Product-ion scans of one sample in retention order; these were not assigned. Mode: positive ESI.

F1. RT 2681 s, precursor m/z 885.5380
243.0679 ... 1
267.1753 ... 3
282.9851 ... 2
285.2009 ... 2
339.3441 ... 1
341.2175 ... 15
583.3314 ... 1
601.2399 ... 2
623.4880 ... 2
625.4985 ... 100
626.4631 ... 4
643.7415 ... 2
699.5424 ... 2
700.6029 ... 19
867.6713 ... 6

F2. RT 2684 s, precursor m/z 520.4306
123.0266 ... 3
124.9169 ... 3
137.0742 ... 3
141.1093 ... 3
153.0263 ... 3
155.1024 ... 7
164.9558 ... 3
169.0647 ... 5
184.0529 ... 21
211.2431 ... 2
215.1190 ... 3
238.9811 ... 3
263.3083 ... 3
264.2440 ... 5
282.1292 ... 8
326.1277 ... 3
348.1705 ... 3
387.3505 ... 3
390.1008 ... 2
403.4213 ... 4
416.0461 ... 9
417.0376 ... 3
419.3011 ... 7
428.9504 ... 3
431.5020 ... 2
447.3547 ... 6
448.4346 ... 5
457.2444 ... 9
460.3456 ... 7
462.3753 ... 5
463.3179 ... 4
474.7063 ... 5
475.4050 ... 28
490.7797 ... 3
502.3511 ... 100
503.3647 ... 29

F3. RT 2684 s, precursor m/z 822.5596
183.9733 ... 11
313.2611 ... 1
478.3966 ... 2
496.3289 ... 22
497.2141 ... 1
575.5077 ... 13
623.5857 ... 4
637.4939 ... 43
638.5386 ... 1
648.5618 ... 1
650.5723 ... 4
790.5753 ... 2
804.5233 ... 100
805.3536 ... 5

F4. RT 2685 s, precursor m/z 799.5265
184.0035 ... 20
185.0523 ... 3
295.1318 ... 1
296.2200 ... 1
313.3085 ... 3
314.2939 ... 3
352.3961 ... 1
369.2303 ... 3
370.2610 ... 8
371.2804 ... 3
478.4239 ... 2
496.4659 ... 2
599.5597 ... 2
600.5356 ... 21
614.5035 ... 3
616.5913 ... 1
617.5352 ... 1
625.5394 ... 13
626.5532 ... 18
627.5168 ... 100
628.2692 ... 4
645.6301 ... 2
658.5475 ... 2
687.5210 ... 1
712.5769 ... 2
740.5568 ... 2
741.5234 ... 9
763.4019 ... 2
780.8986 ... 2
781.6147 ... 43
782.4814 ... 2

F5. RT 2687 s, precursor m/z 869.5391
183.9755 ... 14
184.9799 ... 1
293.2021 ... 1
294.1677 ... 1
299.0490 ... 1
311.2006 ... 2
312.1970 ... 3
341.3237 ... 1
342.2324 ... 1
367.2557 ... 2
368.1575 ... 2
486.3213 ... 1
528.5115 ... 1
559.4432 ... 1
560.3546 ... 3
575.5892 ... 1
576.5630 ... 1
599.5676 ... 3
609.5530 ... 18
610.5021 ... 100
611.5640 ... 2
625.5240 ... 5
626.5824 ... 1
628.5192 ... 2
671.4886 ... 2
685.6104 ... 11
690.4900 ... 1
699.2847 ... 1
810.6315 ... 2
812.6162 ... 1
852.6653 ... 5
853.6769 ... 2

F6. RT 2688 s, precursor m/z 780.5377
184.0104 ... 100
185.0180 ... 21
186.0128 ... 8
222.1857 ... 1
227.1720 ... 2
255.2995 ... 1
313.3728 ... 2
314.2252 ... 2
341.1820 ... 1
387.3541 ... 2
388.2372 ... 3
495.4644 ... 2
496.4731 ... 1
526.4411 ... 1
537.3912 ... 3
544.5017 ... 1
563.5063 ... 6
593.4324 ... 3
595.5465 ... 1
597.5248 ... 2
606.5303 ... 1
608.5791 ... 1
620.5480 ... 1
621.5174 ... 6
622.4520 ... 5
623.5441 ... 5
638.3558 ... 1
639.5588 ... 9
649.6653 ... 1
650.4957 ... 6
666.5570 ... 3
721.4873 ... 5
734.6051 ... 1
744.4935 ... 1
762.4858 ... 15
763.3909 ... 1

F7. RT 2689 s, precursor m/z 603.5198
133.1132 ... 23
135.0766 ... 21
136.1230 ... 23
145.0052 ... 21
147.1400 ... 23
163.0302 ... 48
164.1543 ... 22
164.9792 ... 17
175.1676 ... 26
240.2477 ... 18
247.1974 ... 17
249.0864 ... 19
263.2418 ... 37
264.1837 ... 50
265.1705 ... 93
266.1537 ... 94
267.2791 ... 50
271.2775 ... 20
272.2798 ... 22
290.2352 ... 20
291.2782 ... 23
303.1429 ... 16
314.3735 ... 16
319.2723 ... 46
320.2594 ... 52
321.2780 ... 39
322.3318 ... 40
345.3636 ... 40
346.2991 ... 100
347.1995 ... 99
511.5343 ... 18
529.5610 ... 48
545.4642 ... 16
547.5071 ... 24
585.4925 ... 50
586.5210 ... 20

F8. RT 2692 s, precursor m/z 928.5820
269.3072 ... 8
286.9889 ... 100
485.4311 ... 8
500.2367 ... 10
543.3016 ... 11
575.6669 ... 10
591.6003 ... 9
601.6073 ... 22
602.4408 ... 7
605.6174 ... 8
613.4916 ... 16
619.3469 ... 12
623.5812 ... 19
625.6360 ... 36
627.6115 ... 10
628.6239 ... 8
631.2775 ... 8
649.8149 ... 10
665.6353 ... 15
686.5468 ... 8
687.4830 ... 12
734.5819 ... 58
762.6678 ... 9
767.5624 ... 20
824.7952 ... 7
836.4756 ... 10
843.6989 ... 8
867.5474 ... 11
868.6652 ... 8
869.6320 ... 21
870.5715 ... 56
875.6942 ... 8
892.6752 ... 17
909.6295 ... 10
910.6633 ... 32
911.5460 ... 38

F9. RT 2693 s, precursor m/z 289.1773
106.0439 ... 36
107.1317 ... 13
150.0348 ... 7
151.1676 ... 7
152.1299 ... 4
161.0880 ... 4
163.1631 ... 5
173.1832 ... 7
173.9660 ... 4
177.1976 ... 7
179.2210 ... 7
183.1344 ... 4
187.1524 ... 10
189.0665 ... 11
191.2270 ... 17
192.1648 ... 3
202.9509 ... 4
205.2154 ... 16
206.1306 ... 9
217.1625 ... 7
219.1916 ... 4
220.0775 ... 4
225.0822 ... 4
229.2094 ... 11
230.0843 ... 4
231.1076 ... 8
233.0766 ... 8
243.1693 ... 13
245.8800 ... 12
247.2143 ... 11
254.9182 ... 6
260.1561 ... 15
261.0829 ... 5
271.2177 ... 100
272.2824 ... 45
272.9376 ... 8

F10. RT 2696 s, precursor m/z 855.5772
183.9964 ... 28
185.0598 ... 1
186.0403 ... 1
208.0036 ... 3
389.1444 ... 2
402.2881 ... 1
471.2979 ... 1
570.4890 ... 1
599.5558 ... 1
627.5121 ... 1
638.5023 ... 1
639.6388 ... 2
643.6525 ... 1
649.5974 ... 4
671.4955 ... 100
672.6174 ... 3
694.9385 ... 1
715.7462 ... 2
758.6375 ... 4
769.4434 ... 15
770.2604 ... 1
796.5148 ... 2
797.4470 ... 3
821.7491 ... 1
838.6860 ... 8
839.7275 ... 1

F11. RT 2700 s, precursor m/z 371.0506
111.0851 ... 1
129.0282 ... 6
147.0896 ... 4
161.0571 ... 5
163.1454 ... 4
194.9877 ... 23
195.9268 ... 1
203.1283 ... 3
235.1058 ... 1
237.1006 ... 1
241.1177 ... 5
252.9998 ... 2
259.1291 ... 22
269.0293 ... 4
283.1771 ... 1
286.8997 ... 2
288.3332 ... 2
294.9762 ... 13
295.8014 ... 1
297.2652 ... 1
311.1425 ... 14
312.1285 ... 2
313.0583 ... 2
314.3560 ... 2
326.1063 ... 1
328.9538 ... 100
329.9239 ... 5
352.3579 ... 2
353.1709 ... 29
354.3668 ... 4
355.0607 ... 18

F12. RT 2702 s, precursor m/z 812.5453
184.0073 ... 62
184.8347 ... 3
340.3289 ... 1
341.3368 ... 1
392.2664 ... 1
421.3476 ... 2
625.5452 ... 10
626.5790 ... 16
627.5535 ... 100
628.4094 ... 2
640.6206 ... 1
671.5790 ... 8
714.6295 ... 1
754.5708 ... 1
794.5942 ... 7

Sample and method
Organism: Mus musculus
Method: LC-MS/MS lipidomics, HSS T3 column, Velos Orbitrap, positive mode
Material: lung
Strain: C57BL/6J
Project: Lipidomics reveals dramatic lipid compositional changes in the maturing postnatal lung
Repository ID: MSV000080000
